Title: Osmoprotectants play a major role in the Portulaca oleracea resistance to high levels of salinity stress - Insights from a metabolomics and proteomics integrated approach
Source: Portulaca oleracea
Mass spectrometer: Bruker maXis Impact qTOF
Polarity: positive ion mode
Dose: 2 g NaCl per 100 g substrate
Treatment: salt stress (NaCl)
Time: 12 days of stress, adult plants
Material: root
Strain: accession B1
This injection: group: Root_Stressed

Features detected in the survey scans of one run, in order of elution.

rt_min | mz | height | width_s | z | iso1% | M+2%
11.48 | 98.0 | 1.5e3 | 4 | - | - | -
11.52 | 114.0 | 1.8e3 | 12 | - | - | -
11.53 | 160.0 | 1.5e3 | 5 | - | - | -
11.56 | 98.0 | 1.3e3 | 4 | - | - | -
11.56 | 149.0 | 1.6e3 | 4 | - | - | -
11.60 | 218.0 | 1.7e3 | 3 | - | - | -
11.62 | 225.1 | 1.4e3 | 3 | - | - | -
11.67 | 105.0 | 1.6e3 | 5 | - | - | -
11.67 | 149.0 | 1.3e3 | 5 | - | - | -
11.72 | 119.1 | 1.6e3 | 14 | - | - | -
11.73 | 105.0 | 1.3e3 | 3 | - | - | -
11.76 | 225.1 | 1.2e3 | 5 | - | - | -
11.77 | 114.0 | 1.8e3 | 11 | - | - | -
11.78 | 201.0 | 1.5e3 | 2 | - | - | -
11.81 | 98.0 | 1.2e3 | 4 | - | - | -
11.82 | 119.1 | 1.4e3 | 5 | - | - | -
11.92 | 98.0 | 1.9e3 | 6 | - | - | -
11.92 | 103.1 | 1.9e3 | 28 | - | - | -
11.95 | 149.0 | 1.4e3 | 8 | - | - | -
11.97 | 106.0 | 1.2e3 | 3 | - | - | -
11.99 | 96.5 | 2.0e3 | 28 | - | - | -
11.99 | 625.3 | 2.1e3 | 4 | - | - | -
11.99 | 201.0 | 1.4e3 | 4 | - | - | -
11.99 | 89.0 | 1.2e3 | 2 | - | - | -
12.02 | 159.0 | 1.2e3 | 7 | - | - | -
12.03 | 225.1 | 1.8e3 | 3 | - | - | -
12.09 | 159.0 | 1.4e3 | 3 | - | - | -
12.14 | 218.0 | 1.6e3 | 17 | - | - | -
12.16 | 96.5 | 1.7e3 | 13 | - | - | -
12.18 | 149.0 | 1.2e3 | 4 | - | - | -
12.20 | 119.1 | 1.5e3 | 19 | - | - | -
12.25 | 225.1 | 1.6e3 | 6 | - | - | -
12.25 | 100.5 | 1.5e3 | 6 | - | - | -
12.27 | 201.0 | 1.1e3 | 2 | - | - | -
12.28 | 149.0 | 1.5e3 | 8 | - | - | -
12.30 | 159.0 | 1.5e3 | 13 | - | - | -
12.32 | 103.1 | 1.7e3 | 5 | - | - | -
12.33 | 105.0 | 2.0e3 | 18 | - | - | -
12.33 | 201.0 | 1.2e3 | 2 | - | - | -
12.38 | 132.0 | 1.1e3 | 3 | - | - | -
12.40 | 103.1 | 1.5e3 | 7 | - | - | -
12.44 | 119.1 | 1.2e3 | 3 | - | - | -
12.45 | 201.0 | 1.6e3 | 3 | - | - | -
12.46 | 149.0 | 2.2e3 | 10 | - | - | -
12.50 | 159.0 | 1.1e3 | 3 | - | - | -
12.54 | 201.0 | 1.1e3 | 2 | - | - | -
12.56 | 240.2 | 2.2e3 | 3 | - | - | -
12.56 | 103.1 | 1.7e3 | 8 | - | - | -
12.57 | 229.2 | 1.7e3 | 6 | - | - | -
12.59 | 266.2 | 1.4e3 | 3 | - | - | -
12.60 | 105.0 | 2.1e3 | 27 | - | - | -
12.67 | 160.0 | 2.1e3 | 37 | - | - | -
12.68 | 149.0 | 1.5e3 | 4 | - | - | -
12.69 | 218.0 | 1.8e3 | 22 | - | - | -
12.75 | 132.0 | 1.5e3 | 4 | - | - | -
12.78 | 119.1 | 1.4e3 | 4 | - | - | -
12.78 | 103.1 | 1.2e3 | 4 | - | - | -
12.90 | 96.5 | 2.2e3 | 98 | - | - | -
12.91 | 254.2 | 2.3e3 | 4 | - | - | -
12.94 | 203.0 | 1.8e3 | 20 | - | - | -
12.95 | 132.0 | 1.6e3 | 4 | - | - | -
12.95 | 159.0 | 1.5e3 | 2 | - | - | -
12.96 | 114.0 | 2.3e3 | 116 | - | - | -
13.01 | 103.1 | 1.5e3 | 8 | - | - | -
13.01 | 133.1 | 1.4e3 | 2 | - | - | -
13.05 | 225.1 | 1.2e3 | 2 | - | - | -
13.11 | 105.0 | 1.6e3 | 12 | - | - | -
13.11 | 78.0 | 1.3e3 | 3 | - | - | -
13.14 | 149.0 | 1.2e3 | 2 | - | - | -
13.14 | 119.1 | 1.1e3 | 3 | - | - | -
13.17 | 102.1 | 1.6e3 | 10 | - | - | -
13.19 | 116.0 | 1.6e3 | 3 | - | - | -
13.20 | 111.0 | 1.4e3 | 2 | - | - | -
13.20 | 144.0 | 1.4e3 | 3 | - | - | -
13.22 | 119.1 | 1.3e3 | 2 | - | - | -
13.23 | 436.1 | 1.6e3 | 3 | - | - | -
13.24 | 699.2 | 1.5e3 | 2 | - | - | -
13.24 | 482.1 | 1.8e3 | 4 | - | - | -
13.24 | 225.1 | 1.6e3 | 21 | - | - | -
13.25 | 264.0 | 1.8e3 | 4 | - | - | -
13.26 | 394.1 | 2.1e3 | 4 | - | - | -
13.29 | 100.1 | 1.6e3 | 3 | - | - | -
13.29 | 78.0 | 1.2e3 | 4 | - | - | -
13.31 | 105.0 | 1.7e3 | 4 | - | - | -
13.31 | 769.2 | 1.2e3 | 3 | - | - | -
13.32 | 107.0 | 1.4e3 | 3 | - | - | -
13.35 | 158.2 | 1.6e3 | 14 | - | - | -
13.40 | 259.9 | 1.3e3 | 2 | - | - | -
13.42 | 78.0 | 1.2e3 | 3 | - | - | -
13.49 | 179.1 | 2.0e3 | 3 | - | - | -
13.49 | 105.0 | 1.6e3 | 11 | - | - | -
13.51 | 259.9 | 1.4e3 | 5 | - | - | -
13.55 | 233.9 | 1.3e3 | 6 | - | - | -
13.56 | 203.0 | 1.3e3 | 5 | - | - | -
13.57 | 304.3 | 2.4e3 | 5 | - | - | -
13.61 | 323.1 | 2.1e3 | 4 | - | - | -
13.62 | 345.1 | 2.5e3 | 4 | - | - | -
13.62 | 264.0 | 2.1e3 | 3 | - | - | -
13.62 | 338.3 | 1.3e3 | 4 | - | - | -
13.62 | 538.0 | 1.9e3 | 4 | - | - | -
13.62 | 282.0 | 1.5e3 | 3 | - | - | -
13.67 | 256.3 | 2.2e3 | 10 | - | - | -
13.68 | 105.0 | 1.5e3 | 1 | - | - | -
13.77 | 141.1 | 1.3e3 | 5 | - | - | -
13.84 | 79.0 | 1.6e3 | 6 | - | - | -
13.87 | 158.2 | 1.4e3 | 9 | - | - | -
13.87 | 338.3 | 1.7e3 | 15 | - | - | -
13.88 | 114.0 | 1.7e3 | 8 | - | - | -
13.90 | 245.9 | 1.2e3 | 3 | - | - | -
13.91 | 86.5 | 1.8e3 | 12 | - | - | -
13.92 | 453.2 | 1.9e3 | 23 | - | - | -
13.93 | 133.9 | 1.3e3 | 7 | - | - | -
13.97 | 245.9 | 1.2e3 | 2 | - | - | -
13.97 | 263.9 | 1.3e3 | 2 | - | - | -
13.99 | 99.0 | 1.5e3 | 5 | - | - | -
14.00 | 162.0 | 1.7e3 | 20 | - | - | -
14.01 | 195.1 | 2.3e3 | 5 | - | - | -
14.01 | 117.0 | 1.4e3 | 5 | - | - | -
14.01 | 114.0 | 1.4e3 | 6 | - | - | -
14.03 | 149.0 | 1.7e3 | 7 | - | - | -
14.03 | 86.5 | 1.7e3 | 11 | - | - | -
14.05 | 112.0 | 1.5e3 | 2 | - | - | -
14.07 | 284.9 | 1.8e3 | 14 | - | - | -
14.09 | 225.1 | 1.3e3 | 5 | - | - | -
14.11 | 263.9 | 2.2e3 | 9 | - | - | -
14.11 | 134.0 | 1.2e3 | 9 | - | - | -
14.11 | 256.9 | 2.3e3 | 31 | - | - | -
14.11 | 141.1 | 1.4e3 | 3 | - | - | -
14.12 | 245.9 | 1.6e3 | 10 | - | - | -
14.13 | 117.0 | 1.3e3 | 3 | - | - | -
14.15 | 79.0 | 1.8e3 | 10 | - | - | -
14.18 | 463.1 | 2.0e3 | 8 | - | - | -
14.18 | 540.0 | 2.4e3 | 9 | - | - | -
14.19 | 699.2 | 1.2e3 | 4 | - | - | -
14.20 | 539.0 | 2.1e3 | 8 | - | - | -
14.20 | 462.1 | 1.7e3 | 5 | - | - | -
14.20 | 436.1 | 1.6e3 | 7 | - | - | -
14.20 | 99.0 | 1.3e3 | 3 | - | - | -
14.21 | 340.2 | 2.5e3 | 5 | - | - | -
14.21 | 742.2 | 2.1e3 | 5 | - | - | -
14.21 | 113.1 | 1.5e3 | 6 | - | - | -
14.21 | 667.3 | 1.8e3 | 2 | - | - | -
14.22 | 361.1 | 2.5e3 | 6 | - | - | -
14.22 | 331.0 | 2.4e3 | 6 | - | - | -
14.22 | 458.1 | 1.5e3 | 6 | - | - | -
14.22 | 378.1 | 1.4e3 | 2 | - | - | -
14.22 | 744.2 | 1.4e3 | 3 | - | - | -
14.22 | 721.2 | 2.2e3 | 6 | - | - | -
14.22 | 326.0 | 2.1e3 | 7 | - | - | -
14.22 | 801.1 | 1.5e3 | 3 | - | - | -
14.22 | 561.0 | 1.3e3 | 3 | - | - | -
14.23 | 481.1 | 2.1e3 | 7 | - | - | -
14.23 | 349.0 | 1.6e3 | 6 | - | - | -
14.24 | 225.1 | 1.6e3 | 6 | - | - | -
14.28 | 399.4 | 1.5e3 | 3 | - | - | -
14.28 | 201.0 | 1.3e3 | 5 | - | - | -
14.33 | 280.3 | 2.1e3 | 13 | - | - | -
14.35 | 141.1 | 1.5e3 | 11 | - | - | -
14.37 | 273.1 | 1.2e3 | 6 | - | - | -
14.37 | 262.9 | 1.1e3 | 4 | - | - | -
14.38 | 149.0 | 2.1e3 | 15 | - | - | -
14.38 | 479.1 | 1.4e3 | 3 | - | - | -
14.39 | 201.0 | 1.5e3 | 3 | - | - | -
14.40 | 86.5 | 1.7e3 | 14 | - | - | -
14.40 | 110.5 | 1.3e3 | 3 | - | - | -
14.41 | 369.4 | 1.1e3 | 3 | - | - | -
14.42 | 139.0 | 1.3e3 | 4 | - | - | -
14.42 | 479.2 | 1.1e3 | 3 | - | - | -
14.42 | 141.1 | 1.5e3 | 5 | - | - | -
14.44 | 258.9 | 1.6e3 | 3 | - | - | -
14.44 | 183.0 | 1.3e3 | 4 | - | - | -
14.44 | 122.0 | 1.2e3 | 5 | - | - | -
14.45 | 146.0 | 1.6e3 | 4 | - | - | -
14.46 | 453.2 | 2.0e3 | 19 | - | - | -
14.46 | 101.1 | 1.5e3 | 2 | - | - | -
14.48 | 185.0 | 1.9e3 | 32 | - | - | -
14.48 | 369.4 | 1.6e3 | 2 | - | - | -
14.49 | 443.2 | 2.2e3 | 4 | - | - | -
14.49 | 124.1 | 2.0e3 | 33 | - | - | -
14.50 | 465.2 | 1.3e3 | 1 | - | - | -
14.51 | 79.0 | 2.4e3 | 35 | - | - | -
14.52 | 273.1 | 1.6e3 | 4 | - | - | -
14.53 | 86.5 | 1.5e3 | 2 | - | - | -
14.54 | 117.0 | 2.1e3 | 42 | - | - | -
14.54 | 262.9 | 1.3e3 | 5 | - | - | -
14.56 | 109.0 | 1.6e3 | 12 | - | - | -
14.56 | 110.5 | 1.3e3 | 7 | - | - | -
14.56 | 134.0 | 1.6e3 | 11 | - | - | -
14.57 | 139.0 | 2.4e3 | 14 | - | - | -
14.57 | 215.9 | 2.3e3 | 30 | - | - | -
14.58 | 183.0 | 1.6e3 | 3 | - | - | -
14.58 | 279.2 | 1.5e3 | 7 | - | - | -
14.58 | 141.1 | 1.6e3 | 5 | - | - | -
14.59 | 97.5 | 1.9e3 | 9 | - | - | -
14.60 | 149.0 | 1.8e3 | 6 | - | - | -
14.61 | 250.1 | 1.5e3 | 3 | - | - | -
14.62 | 201.0 | 2.3e3 | 37 | - | - | -
14.63 | 134.0 | 1.8e3 | 12 | - | - | -
14.63 | 122.0 | 1.5e3 | 4 | - | - | -
14.64 | 101.1 | 1.8e3 | 9 | - | - | -
